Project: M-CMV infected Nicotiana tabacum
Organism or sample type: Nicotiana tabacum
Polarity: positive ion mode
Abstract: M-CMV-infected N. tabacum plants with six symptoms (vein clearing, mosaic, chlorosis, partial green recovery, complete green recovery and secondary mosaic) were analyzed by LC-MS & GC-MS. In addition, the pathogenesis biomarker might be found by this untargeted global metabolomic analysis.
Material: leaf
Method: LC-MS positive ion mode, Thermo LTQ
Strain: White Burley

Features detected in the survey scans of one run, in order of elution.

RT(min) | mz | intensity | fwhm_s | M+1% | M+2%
2.64 | 436.3 | 2.8e4 | 2 | - | -
2.64 | 421.4 | 2.7e4 | 2 | - | -
2.64 | 355.0 | 2.7e4 | 3 | - | -
2.64 | 558.0 | 2.4e4 | 2 | - | -
2.64 | 581.2 | 2.3e4 | 2 | 43 | -
2.64 | 426.2 | 2.1e4 | 1 | - | -
2.64 | 437.3 | 1.9e4 | 3 | - | -
2.64 | 253.3 | 1.8e4 | 2 | - | -
2.64 | 259.2 | 1.8e4 | 4 | - | -
2.64 | 242.0 | 1.8e4 | 2 | - | -
2.64 | 356.1 | 1.7e4 | 2 | - | -
2.64 | 366.2 | 1.6e4 | 4 | - | -
2.64 | 381.3 | 1.5e4 | 2 | - | -
2.64 | 328.2 | 1.5e4 | 2 | - | -
2.64 | 449.2 | 1.5e4 | 2 | - | -
2.64 | 299.2 | 1.4e4 | 4 | - | -
2.64 | 588.6 | 1.4e4 | 3 | - | -
2.64 | 537.1 | 1.3e4 | 2 | - | -
2.65 | 254.1 | 7.0e4 | 2 | 19 | -
2.65 | 329.3 | 6.0e4 | 2 | - | -
2.65 | 324.1 | 5.9e4 | 4 | - | -
2.65 | 439.2 | 5.4e4 | 2 | 38 | 18
2.65 | 374.2 | 4.9e4 | 3 | - | -
2.65 | 167.0 | 3.6e4 | 24 | - | -
2.65 | 435.1 | 3.3e4 | 2 | - | -
2.65 | 286.4 | 3.0e4 | 4 | - | -
2.65 | 573.4 | 2.8e4 | 3 | - | -
2.65 | 427.2 | 2.4e4 | 3 | - | -
2.65 | 577.2 | 2.3e4 | 2 | - | -
2.65 | 578.4 | 2.1e4 | 3 | 61 | -
2.65 | 438.0 | 1.5e4 | 2 | - | -
2.65 | 455.9 | 1.5e4 | 4 | - | -
2.65 | 559.3 | 1.5e4 | 4 | - | -
2.65 | 443.1 | 1.4e4 | 2 | - | -
2.66 | 376.2 | 6.6e4 | 2 | 27 | -
2.66 | 574.0 | 6.3e4 | 2 | - | -
2.66 | 590.1 | 6.3e4 | 2 | - | -
2.66 | 434.0 | 5.9e4 | 2 | - | -
2.66 | 576.2 | 3.1e4 | 5 | - | -
2.66 | 597.8 | 2.8e4 | 4 | - | -
2.66 | 572.9 | 2.6e4 | 3 | - | -
2.66 | 373.5 | 2.2e4 | 3 | - | -
2.66 | 487.5 | 1.5e4 | 3 | - | -
2.66 | 479.5 | 1.5e4 | 3 | - | -
2.66 | 319.6 | 1.4e4 | 2 | - | -
2.66 | 574.9 | 4.9e4 | 4 | - | -
2.66 | 591.2 | 4.9e4 | 2 | - | -
2.66 | 384.6 | 4.7e4 | 3 | - | -
2.66 | 386.9 | 4.2e4 | 2 | - | -
2.66 | 216.2 | 3.7e4 | 3 | - | -
2.66 | 596.5 | 3.3e4 | 4 | - | -
2.66 | 363.3 | 3.2e4 | 8 | - | -
2.66 | 484.5 | 2.6e4 | 2 | - | -
2.66 | 454.1 | 2.2e4 | 3 | - | -
2.66 | 422.2 | 2.1e4 | 3 | - | -
2.66 | 743.1 | 2.1e4 | 3 | 41 | -
2.66 | 612.3 | 2.0e4 | 2 | - | -
2.66 | 413.2 | 1.6e4 | 5 | - | -
2.66 | 110.1 | 1.5e4 | 2 | - | -
2.66 | 620.7 | 1.4e4 | 2 | - | -
2.66 | 594.2 | 1.3e4 | 2 | - | -
2.67 | 367.0 | 7.1e4 | 3 | - | -
2.67 | 624.1 | 6.9e4 | 2 | 34 | -
2.67 | 384.0 | 6.0e4 | 2 | - | -
2.67 | 258.1 | 5.0e4 | 2 | - | -
2.67 | 622.1 | 4.7e4 | 2 | - | -
2.67 | 609.1 | 4.0e4 | 2 | - | -
2.67 | 217.0 | 3.7e4 | 3 | - | -
2.67 | 610.1 | 3.6e4 | 2 | - | -
2.67 | 596.9 | 3.5e4 | 3 | - | -
2.67 | 628.4 | 3.4e4 | 2 | 36 | -
2.67 | 383.0 | 3.0e4 | 2 | - | -
2.67 | 316.1 | 2.9e4 | 2 | 34 | -
2.67 | 611.2 | 2.5e4 | 3 | - | -
2.67 | 457.3 | 2.2e4 | 2 | - | -
2.67 | 455.0 | 2.0e4 | 3 | - | -
2.67 | 569.0 | 1.8e4 | 2 | - | -
2.67 | 627.8 | 1.7e4 | 4 | - | -
2.67 | 593.2 | 1.7e4 | 3 | - | -
2.67 | 389.0 | 1.5e4 | 4 | - | -
2.67 | 458.3 | 1.4e4 | 4 | - | -
2.67 | 690.3 | 1.4e4 | 2 | 24 | -
2.67 | 775.4 | 1.3e4 | 2 | - | -
2.68 | 450.0 | 3.2e4 | 3 | - | -
2.68 | 423.2 | 1.6e4 | 2 | - | -
2.68 | 501.2 | 1.6e4 | 2 | - | -
2.68 | 268.2 | 1.3e4 | 2 | - | -
2.68 | 598.2 | 2.2e4 | 4 | - | -
2.69 | 302.2 | 2.2e4 | 4 | - | -
2.70 | 191.1 | 3.0e4 | 3 | - | -
2.70 | 173.1 | 1.7e4 | 7 | - | -
2.70 | 333.3 | 3.2e4 | 4 | - | -
2.70 | 174.1 | 2.5e4 | 6 | - | -
2.70 | 702.2 | 2.1e4 | 1 | 33 | 16
2.70 | 407.3 | 1.8e4 | 2 | - | -
2.70 | 447.1 | 1.5e4 | 2 | - | -
2.71 | 295.9 | 3.8e4 | 5 | - | -
2.71 | 499.1 | 2.6e4 | 2 | - | -
2.71 | 336.1 | 1.7e4 | 3 | - | -
2.71 | 459.4 | 1.3e4 | 7 | - | -
2.72 | 357.3 | 4.6e4 | 3 | 19 | -
2.72 | 245.3 | 3.0e4 | 2 | - | -
2.72 | 334.4 | 2.3e4 | 3 | - | -
2.72 | 713.6 | 1.6e4 | 2 | - | -
2.72 | 348.3 | 3.5e4 | 2 | 30 | -
2.72 | 290.1 | 2.2e4 | 3 | - | -
2.72 | 762.6 | 2.0e4 | 2 | 41 | 18
2.72 | 484.0 | 1.3e4 | 4 | - | -
2.73 | 295.0 | 1.7e4 | 4 | - | -
2.73 | 211.1 | 1.5e4 | 5 | - | -
2.74 | 452.2 | 6.7e4 | 2 | 30 | -
2.74 | 236.2 | 2.3e4 | 4 | - | -
2.74 | 172.1 | 1.8e4 | 6 | - | -
2.75 | 210.0 | 3.8e4 | 5 | - | -
2.75 | 190.1 | 3.4e4 | 2 | - | -
2.75 | 235.2 | 1.9e4 | 5 | - | -
2.75 | 119.0 | 1.8e4 | 7 | - | -
2.75 | 325.9 | 2.1e4 | 3 | - | -
2.75 | 133.0 | 2.1e4 | 6 | - | -
2.75 | 122.1 | 1.7e4 | 5 | - | -
2.76 | 298.1 | 1.6e4 | 2 | - | -
2.76 | 473.1 | 1.3e4 | 5 | - | -
2.77 | 377.2 | 2.7e4 | 3 | - | -
2.77 | 272.2 | 2.4e4 | 7 | - | -
2.77 | 233.2 | 2.1e4 | 6 | - | -
2.77 | 378.4 | 1.9e4 | 3 | - | -
2.77 | 332.4 | 1.8e4 | 2 | - | -
2.77 | 320.9 | 1.8e4 | 2 | - | -
2.77 | 327.2 | 1.7e4 | 4 | - | -
2.77 | 499.6 | 1.5e4 | 4 | - | -
2.77 | 441.3 | 1.5e4 | 4 | - | -
2.77 | 482.3 | 1.4e4 | 3 | - | -
2.77 | 274.9 | 6.0e4 | 2 | - | -
2.77 | 331.2 | 4.5e4 | 3 | - | -
2.77 | 508.1 | 4.1e4 | 2 | 34 | -
2.77 | 82.2 | 3.5e4 | 3 | - | -
2.77 | 498.1 | 2.5e4 | 3 | 43 | -
2.77 | 416.4 | 2.0e4 | 4 | - | -
2.77 | 230.1 | 2.0e4 | 5 | - | -
2.77 | 290.7 | 1.9e4 | 2 | - | -
2.77 | 510.3 | 1.9e4 | 2 | - | -
2.77 | 422.6 | 1.8e4 | 4 | - | -
2.77 | 505.2 | 1.8e4 | 2 | 27 | -
2.77 | 415.6 | 1.6e4 | 3 | - | -
2.77 | 428.4 | 1.5e4 | 2 | - | -
2.77 | 589.6 | 1.5e4 | 3 | - | -
2.77 | 502.9 | 1.3e4 | 2 | - | -
2.77 | 591.0 | 1.3e4 | 2 | - | -
2.78 | 224.1 | 5.4e4 | 3 | - | -
2.78 | 479.9 | 4.8e4 | 3 | 29 | -
2.78 | 478.9 | 4.5e4 | 2 | - | -
2.78 | 853.4 | 4.4e4 | 2 | 74 | -
2.78 | 653.3 | 4.1e4 | 2 | 26 | -
2.78 | 274.1 | 4.1e4 | 2 | - | -
2.78 | 403.8 | 3.0e4 | 3 | - | -
2.78 | 483.7 | 2.5e4 | 3 | - | -
2.78 | 284.1 | 2.2e4 | 3 | - | -
2.78 | 421.2 | 1.9e4 | 4 | - | -
2.78 | 359.3 | 1.9e4 | 4 | - | -
2.78 | 561.2 | 1.8e4 | 3 | 30 | 25
2.78 | 584.8 | 1.8e4 | 2 | - | -
2.78 | 388.1 | 1.5e4 | 4 | - | -
2.78 | 154.2 | 1.5e4 | 3 | - | -
2.78 | 462.4 | 1.4e4 | 4 | - | -
2.78 | 350.1 | 1.3e4 | 4 | - | -
2.79 | 351.0 | 4.7e4 | 2 | - | -
2.79 | 583.0 | 4.3e4 | 2 | 25 | -
2.79 | 849.8 | 4.3e4 | 2 | - | -
2.79 | 420.6 | 4.2e4 | 3 | - | -
2.79 | 387.2 | 3.0e4 | 2 | - | -
2.79 | 484.2 | 2.5e4 | 4 | - | -
2.79 | 419.3 | 2.0e4 | 2 | - | -
2.79 | 521.1 | 2.0e4 | 3 | - | -
2.79 | 283.2 | 1.9e4 | 4 | - | -
2.79 | 427.6 | 1.8e4 | 5 | - | -
2.79 | 501.0 | 1.8e4 | 2 | 38 | -
2.79 | 873.7 | 1.6e4 | 3 | - | -
2.79 | 156.2 | 1.5e4 | 4 | - | -
2.79 | 336.3 | 1.5e4 | 3 | - | -
2.79 | 461.8 | 1.4e4 | 4 | - | -
2.79 | 335.5 | 1.3e4 | 2 | - | -
2.79 | 596.3 | 1.3e4 | 2 | - | -
2.79 | 141.2 | 1.3e4 | 2 | - | -
2.79 | 464.1 | 3.5e4 | 2 | - | -
2.79 | 376.1 | 2.6e4 | 2 | - | -
2.79 | 340.4 | 2.4e4 | 2 | - | -
2.79 | 651.2 | 1.5e4 | 4 | - | -
2.79 | 413.3 | 1.3e4 | 9 | - | -
2.80 | 287.1 | 4.9e4 | 4 | - | -
2.80 | 194.1 | 3.5e4 | 5 | - | -
2.80 | 339.3 | 3.5e4 | 3 | - | -
2.80 | 445.4 | 2.4e4 | 2 | - | -
2.80 | 437.3 | 2.2e4 | 4 | - | -
2.80 | 440.2 | 1.7e4 | 3 | - | -
2.80 | 379.4 | 1.6e4 | 4 | - | -
2.80 | 294.8 | 1.6e4 | 3 | - | -
2.80 | 241.2 | 1.4e4 | 11 | - | -
2.80 | 500.2 | 1.3e4 | 2 | - | -
2.81 | 282.1 | 3.8e4 | 2 | - | -
2.81 | 358.2 | 2.6e4 | 4 | - | -
